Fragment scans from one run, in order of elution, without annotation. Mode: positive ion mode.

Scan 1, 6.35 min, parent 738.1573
x <- c(597.4905, 575.4985, 695.4769, 695.4495, 164.0076, 575.5192, 185.0792, 599.4930, 184.0766, 695.4365)
intensity <- c(100, 46, 26, 14, 13, 12, 10, 9, 8, 6)

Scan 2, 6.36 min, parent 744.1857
x <- c(184.0741, 603.5159, 601.5104, 602.5164, 313.2713, 575.5034, 314.2823, 599.4962, 600.5248, 600.5078, 185.0737, 315.2819, 565.4733, 549.4910)
intensity <- c(100, 91, 61, 51, 25, 23, 10, 8, 7, 7, 7, 7, 6, 6)

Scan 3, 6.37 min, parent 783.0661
x <- c(184.0730, 185.0762)
intensity <- c(100, 7)

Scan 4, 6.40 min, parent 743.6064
x <- c(602.5189, 184.0736, 601.5189, 600.5091)
intensity <- c(100, 16, 11, 6)

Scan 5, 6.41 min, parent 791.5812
x <- c(650.5206, 649.5190)
intensity <- c(100, 10)

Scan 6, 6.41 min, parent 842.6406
x <- c(784.5850, 842.6324, 184.0731)
intensity <- c(100, 23, 12)

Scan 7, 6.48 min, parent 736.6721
x <- c(184.0724, 185.0751, 186.0769, 734.2253, 124.9993)
intensity <- c(100, 58, 33, 10, 7)

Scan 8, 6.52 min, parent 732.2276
x <- c(184.0736, 185.0766)
intensity <- c(100, 12)

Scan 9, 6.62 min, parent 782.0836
x <- c(761.5898, 760.5855, 762.5908, 184.0729, 723.4913, 599.4988, 577.5154, 146.9811, 185.0765)
intensity <- c(100, 84, 49, 45, 44, 32, 13, 6, 5)

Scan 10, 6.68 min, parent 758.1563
x <- c(184.0732, 617.5336, 185.0762, 616.5296)
intensity <- c(100, 5, 4, 4)

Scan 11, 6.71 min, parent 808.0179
x <- c(787.5992, 786.5968, 788.6122, 184.0720, 749.5115, 625.5160)
intensity <- c(100, 55, 38, 27, 14, 11)

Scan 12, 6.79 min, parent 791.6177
x <- c(791.6152, 606.5541, 651.5383, 650.5233, 184.0724, 186.0783, 185.0758, 748.4988, 605.5461, 774.6064, 786.6069, 187.0790, 363.2888, 188.0835)
intensity <- c(100, 12, 11, 11, 6, 4, 3, 2, 2, 2, 1, 1, 1, 1)

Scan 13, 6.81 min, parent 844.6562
x <- c(786.6026, 844.6526, 184.0730)
intensity <- c(100, 22, 11)

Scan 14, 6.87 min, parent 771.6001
x <- c(630.5455, 628.5395, 629.5430, 340.2933, 341.2962, 184.0730)
intensity <- c(100, 25, 21, 6, 5, 5)

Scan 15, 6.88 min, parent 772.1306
x <- c(630.5437, 631.5452, 629.5420, 628.5372, 184.0727, 341.2950, 340.2915, 339.2884)
intensity <- c(100, 70, 46, 23, 18, 8, 7, 4)

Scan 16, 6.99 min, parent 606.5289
x <- c(337.2742, 571.4716, 309.2423, 589.4793, 339.2893, 311.2565, 283.2268, 285.2415, 335.2584, 363.2919)
intensity <- c(100, 60, 39, 33, 24, 16, 11, 9, 7, 5)

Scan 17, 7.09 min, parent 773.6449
x <- c(632.5590, 630.5526, 184.0726, 631.5532, 762.6000)
intensity <- c(100, 25, 22, 22, 12)

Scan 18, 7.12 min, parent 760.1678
x <- c(184.0733, 619.5558, 618.5461, 185.0754)
intensity <- c(100, 12, 7, 7)

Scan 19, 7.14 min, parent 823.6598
x <- c(812.6153, 184.0737, 682.5759, 775.5259, 651.5325, 813.6168)
intensity <- c(100, 22, 19, 14, 10, 7)

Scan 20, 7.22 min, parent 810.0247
x <- c(788.6169, 751.5233, 184.0726, 627.5309, 789.6189, 605.5543, 790.6256, 668.5683, 146.9807)
intensity <- c(100, 65, 42, 41, 38, 16, 16, 8, 6)

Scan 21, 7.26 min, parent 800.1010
x <- c(184.0723, 788.6146, 789.6173, 603.5351, 339.2895, 658.5750, 621.5452, 800.1019, 751.5190, 313.2752, 657.5695, 365.3033, 656.5743, 659.5623, 629.5469, 619.5838, 752.5145, 781.6421)
intensity <- c(100, 71, 61, 61, 49, 33, 25, 21, 10, 8, 7, 6, 6, 5, 5, 5, 5, 5)

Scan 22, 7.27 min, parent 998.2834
x <- c(998.2847, 814.6338, 371.1019, 355.0670, 429.0875, 445.1205, 503.1040, 281.0501, 720.5467, 963.2614, 579.5255, 341.0181, 519.1480, 963.3032, 963.2371, 629.5659, 812.6263, 770.5547, 297.0786, 810.5982, 415.0276, 223.0685)
intensity <- c(100, 20, 17, 16, 14, 10, 10, 9, 6, 6, 5, 5, 3, 3, 3, 2, 2, 2, 1, 1, 1, 1)

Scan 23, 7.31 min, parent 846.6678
x <- c(788.6169, 705.5833, 184.0731)
intensity <- c(100, 33, 10)

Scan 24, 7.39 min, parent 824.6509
x <- c(683.5900, 806.6481, 765.5393, 641.5438, 644.5991, 626.5861, 184.0738, 682.5861, 619.5672, 262.2551, 681.5841, 146.9810)
intensity <- c(100, 73, 65, 44, 25, 20, 13, 12, 11, 7, 7, 5)

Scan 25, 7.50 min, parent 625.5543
x <- c(354.2712, 353.2693, 548.4730, 590.5133, 59.0627, 382.3080, 608.5084, 341.2888, 381.2945, 327.2517, 301.2686, 237.2188, 325.2578, 328.2631, 327.2806, 300.2627, 238.2265, 338.2759, 220.2148, 340.2797, 326.2431, 339.2798)
intensity <- c(100, 72, 50, 34, 26, 20, 14, 10, 10, 9, 9, 9, 8, 8, 8, 7, 7, 7, 6, 6, 6, 6)

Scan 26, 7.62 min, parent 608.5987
x <- c(339.2905, 573.4861, 496.2664, 552.3318, 309.2431, 495.2733, 440.2043, 591.5010, 573.5156, 311.2597, 551.3244, 337.2816, 313.2787, 590.5916, 439.1963, 591.5466, 384.1526, 608.6072)
intensity <- c(100, 48, 48, 36, 22, 19, 18, 14, 12, 10, 8, 7, 6, 6, 5, 5, 5, 4)

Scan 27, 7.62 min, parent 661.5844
x <- c(339.2906, 340.2942, 644.5349, 626.5226, 362.2802, 361.2753, 287.2377, 288.2420, 338.2776, 337.2740, 269.2263, 270.2301, 203.1783, 204.1819)
intensity <- c(100, 99, 82, 47, 24, 20, 18, 16, 16, 14, 12, 10, 8, 5)

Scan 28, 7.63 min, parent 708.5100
x <- c(708.5204, 663.4517, 495.2691, 607.3813, 551.3296, 567.5657, 385.2730, 363.3018, 607.4072, 551.3553, 691.5399, 566.5577, 439.2118, 327.0766)
intensity <- c(100, 38, 15, 13, 12, 10, 9, 6, 5, 5, 3, 2, 2, 2)

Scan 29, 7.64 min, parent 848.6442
x <- c(790.6313, 707.5983, 184.0732, 421.3712)
intensity <- c(100, 87, 15, 5)

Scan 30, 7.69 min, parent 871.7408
x <- c(813.6850, 184.0735)
intensity <- c(100, 14)

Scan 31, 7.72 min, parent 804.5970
x <- c(184.0729, 385.2718, 420.3231, 663.5699, 607.5549, 508.2882)
intensity <- c(100, 77, 35, 18, 7, 4)

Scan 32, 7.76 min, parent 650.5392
x <- c(632.6111, 381.3000, 615.5229, 633.5363, 353.2669, 340.2909, 326.2799, 341.2943, 351.2518, 339.2855, 573.4878, 379.2834, 327.2828, 327.2567, 325.2735, 328.2926, 614.5995, 266.2515, 614.5752, 276.2407, 284.2555, 648.4974)
intensity <- c(100, 87, 70, 49, 49, 43, 37, 31, 29, 28, 26, 25, 24, 21, 19, 15, 12, 11, 11, 10, 9, 9)

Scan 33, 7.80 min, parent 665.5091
x <- c(665.5075, 609.3933, 553.3301, 497.2747, 496.2672, 630.5385, 552.3273, 340.2950, 648.5454, 608.4141, 608.3863, 59.0622, 495.2664, 647.6026, 663.4542, 367.3216, 366.2994, 341.2925, 647.6392, 440.2172, 663.4167, 339.2892)
intensity <- c(100, 10, 7, 6, 5, 4, 4, 2, 2, 2, 2, 2, 1, 1, 1, 1, 1, 1, 1, 1, 1, 1)

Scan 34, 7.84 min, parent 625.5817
x <- c(590.5228, 340.2937, 339.2907, 326.2779, 325.2732, 608.5349, 328.2935)
intensity <- c(100, 28, 23, 17, 17, 8, 4)

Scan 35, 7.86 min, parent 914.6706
x <- c(914.6633, 731.5925, 855.5911, 636.5553, 856.6870, 832.6472, 313.2738, 709.6110)
intensity <- c(100, 12, 11, 2, 1, 1, 1, 1)

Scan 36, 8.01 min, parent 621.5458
x <- c(603.5833, 339.2902, 621.5510, 236.2374, 237.2406, 585.5811, 265.2570, 254.2473, 573.5774)
intensity <- c(100, 74, 65, 29, 21, 15, 7, 5, 4)

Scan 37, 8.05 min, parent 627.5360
x <- c(627.5442, 592.5390, 339.2897, 328.2935, 340.2933, 327.2904, 610.5481)
intensity <- c(100, 40, 16, 14, 13, 12, 3)

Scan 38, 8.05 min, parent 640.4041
x <- c(605.5408, 340.2932, 341.2959, 339.2895, 604.5386, 623.5526, 603.5362)
intensity <- c(100, 71, 55, 53, 20, 16, 6)

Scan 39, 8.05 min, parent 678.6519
x <- c(678.6479, 661.5643, 643.5602, 379.2886, 381.3048, 340.2915, 601.5140, 341.2975, 378.3119, 339.2909, 59.0625, 660.6616, 377.3001, 644.5310, 379.3201, 602.5853, 660.6279, 304.2722, 286.2660, 353.2813, 661.4584, 329.2951)
intensity <- c(100, 52, 44, 27, 24, 24, 20, 17, 14, 14, 13, 12, 8, 7, 6, 5, 4, 4, 4, 4, 3, 3)

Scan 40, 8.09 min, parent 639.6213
x <- c(604.5374, 339.2891, 340.2931, 606.5182, 622.5485, 313.2747, 314.2783, 366.3100, 603.5350, 365.3065, 265.2533, 368.3252, 266.2570)
intensity <- c(100, 57, 57, 16, 16, 14, 13, 11, 10, 8, 5, 5, 5)

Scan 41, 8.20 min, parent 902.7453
x <- c(844.6762, 603.5341, 184.0737, 815.6984)
intensity <- c(100, 54, 8, 4)

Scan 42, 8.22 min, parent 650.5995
x <- c(341.3049, 615.5312, 327.2899, 633.5493, 275.2368, 349.2722, 632.6242, 363.2882, 289.2523, 632.5598, 257.2249, 271.2427, 191.1797)
intensity <- c(100, 65, 60, 25, 16, 16, 13, 11, 10, 10, 9, 5, 4)

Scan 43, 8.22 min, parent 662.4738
x <- c(339.2899, 341.3065, 627.5374, 645.5460, 363.2912, 361.2741, 287.2370, 289.2545, 313.2752, 269.2271, 271.2422, 203.1791)
intensity <- c(100, 76, 65, 54, 18, 16, 14, 13, 8, 8, 7, 5)

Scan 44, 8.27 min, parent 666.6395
x <- c(631.5583, 649.5684, 340.2931, 314.2784, 341.2982, 392.3239, 313.2737, 393.3286, 367.3102, 339.2903, 315.2797, 366.3089, 648.6279, 630.5532)
intensity <- c(100, 23, 10, 10, 8, 7, 7, 6, 6, 6, 5, 5, 4, 4)

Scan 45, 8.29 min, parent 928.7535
x <- c(870.6956, 184.0721)
intensity <- c(100, 6)

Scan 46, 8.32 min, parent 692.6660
x <- c(657.5740, 675.5851, 340.2936, 392.3256, 339.2897, 341.2970, 393.3294, 391.3213, 318.2875, 317.2847, 300.2777, 319.2896, 299.2722, 656.5676)
intensity <- c(100, 91, 58, 40, 37, 33, 31, 17, 11, 7, 6, 6, 4, 4)

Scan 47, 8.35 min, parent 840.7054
x <- c(840.7019, 822.7095, 781.6260, 657.6327, 660.6551, 659.6522, 642.6462, 293.3026, 292.3007, 780.6233, 184.0731, 656.6342, 678.6678)
intensity <- c(100, 19, 18, 7, 6, 2, 2, 2, 1, 1, 1, 1, 1)

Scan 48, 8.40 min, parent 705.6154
x <- c(382.3026, 59.0625, 381.2996, 688.5577, 628.5399, 406.3064, 184.0733, 289.2517, 290.2588, 271.2418, 272.2483, 405.3008, 205.1946, 206.1980, 703.3724)
intensity <- c(100, 94, 93, 27, 23, 15, 15, 13, 11, 11, 10, 9, 8, 5, 4)

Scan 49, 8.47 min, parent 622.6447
x <- c(604.6027, 264.2689, 236.2374, 586.5925, 282.2796, 252.2689, 574.5924)
intensity <- c(100, 52, 24, 23, 11, 7, 6)

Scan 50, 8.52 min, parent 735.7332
x <- c(735.7326, 88.1135, 630.6207, 184.0729, 648.6331, 700.6123, 264.2651, 675.5357, 185.0761, 59.0629, 364.2201, 631.5582)
intensity <- c(100, 21, 18, 11, 7, 2, 2, 2, 1, 1, 1, 1)

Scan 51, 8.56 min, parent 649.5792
x <- c(631.6199, 262.2533, 263.2566, 613.6110, 264.2686, 265.2719, 367.3194)
intensity <- c(100, 21, 16, 14, 7, 6, 5)

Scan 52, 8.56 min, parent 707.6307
x <- c(630.5536, 382.3027, 381.3005, 408.3169, 59.0628, 407.3158, 690.5770, 631.6190, 644.6352, 672.5771, 410.3405, 662.6423, 291.2660, 629.5526, 265.2512, 602.5167, 606.6190)
intensity <- c(100, 83, 74, 48, 42, 30, 23, 11, 11, 9, 9, 6, 6, 6, 6, 5, 5)

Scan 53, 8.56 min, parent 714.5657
x <- c(714.5637, 575.5054, 443.3145, 415.2856, 417.2977, 441.3084, 369.3591, 697.5789, 697.6301, 237.2260)
intensity <- c(100, 23, 22, 18, 2, 2, 1, 1, 1, 1)

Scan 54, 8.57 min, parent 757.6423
x <- c(757.6328, 281.0490, 429.0852, 503.1156, 341.0170, 672.5651, 415.0379, 355.0730, 656.6335, 221.0823, 184.0696, 524.4824, 523.4578, 503.0891, 697.5909, 59.0643, 147.0643, 524.4622, 207.0326, 755.2230, 740.5933, 656.6084)
intensity <- c(100, 25, 17, 13, 13, 9, 9, 8, 6, 5, 5, 5, 5, 5, 4, 4, 4, 4, 3, 3, 3, 3)

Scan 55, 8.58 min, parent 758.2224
x <- c(758.2221, 281.0508, 503.1079, 429.0880, 341.0179, 415.0370, 355.0695, 221.0828, 147.0649, 184.0731, 207.0310, 326.9659, 266.9976, 295.1013, 475.0051)
intensity <- c(100, 17, 13, 9, 8, 5, 5, 3, 2, 2, 2, 1, 1, 1, 1)

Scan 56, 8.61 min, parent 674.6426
x <- c(674.6360, 656.6342, 290.2841, 638.6232, 262.2516)
intensity <- c(100, 84, 16, 9, 9)

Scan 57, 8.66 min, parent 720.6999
x <- c(720.6908, 685.6032, 703.6149, 59.0631, 420.3575, 340.2928, 421.3592, 423.3636, 644.6318, 341.2955, 339.2872, 419.3549, 605.5443, 579.5271, 619.6195, 346.3161, 702.6279, 184.0742, 347.3121, 626.6155, 245.1887, 229.1938)
intensity <- c(100, 13, 12, 8, 5, 5, 3, 3, 3, 3, 3, 2, 2, 2, 1, 1, 1, 1, 1, 1, 1, 1)

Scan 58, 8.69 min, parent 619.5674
x <- c(264.2686, 265.2714, 601.6089, 250.2526, 251.2556, 589.6130, 282.2789, 252.2695, 283.2824, 268.2639, 238.2535, 269.2717, 253.2705, 239.2552)
intensity <- c(100, 84, 68, 64, 45, 14, 14, 12, 11, 10, 8, 7, 6, 5)

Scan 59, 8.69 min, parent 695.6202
x <- c(660.5935, 580.5403, 396.3181, 59.0628, 395.3171, 678.6032, 604.5392, 618.6224, 576.5118, 650.6464, 342.3083, 393.3309, 619.6248, 424.3546, 343.3142, 392.3241, 636.6255, 394.3309, 618.5559, 423.3514, 632.6343, 382.3107)
intensity <- c(100, 56, 54, 40, 38, 32, 30, 20, 18, 15, 14, 14, 14, 13, 12, 12, 11, 10, 9, 9, 8, 8)

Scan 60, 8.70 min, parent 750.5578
x <- c(750.5604, 88.1131, 645.6406, 651.6454, 652.5470, 733.6085)
intensity <- c(100, 11, 1, 1, 1, 1)

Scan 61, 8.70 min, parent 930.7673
x <- c(872.7063, 930.7589, 631.5709, 603.5364, 184.0740)
intensity <- c(100, 94, 11, 10, 6)

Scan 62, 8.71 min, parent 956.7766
x <- c(898.7246, 184.0719)
intensity <- c(100, 5)

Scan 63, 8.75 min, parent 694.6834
x <- c(659.5891, 579.5335, 677.5971, 342.3087, 395.3155, 392.3262, 343.3120, 393.3255, 341.3022, 423.3482, 603.5362, 391.3217, 59.0624, 318.2888, 317.2812, 575.4971, 300.2771)
intensity <- c(100, 65, 44, 27, 27, 19, 16, 15, 14, 11, 9, 8, 7, 7, 5, 5, 4)

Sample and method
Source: Homo sapiens
Sample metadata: treatment: BSA-oleate; medium: delipidated serum DMEM; dose: 200 µM oleate for 24 h; genotype: GCKR knockdown (shRNA); material: HuH-7_Lok liver cell line cells; strain: HuH-7_Lok
Title: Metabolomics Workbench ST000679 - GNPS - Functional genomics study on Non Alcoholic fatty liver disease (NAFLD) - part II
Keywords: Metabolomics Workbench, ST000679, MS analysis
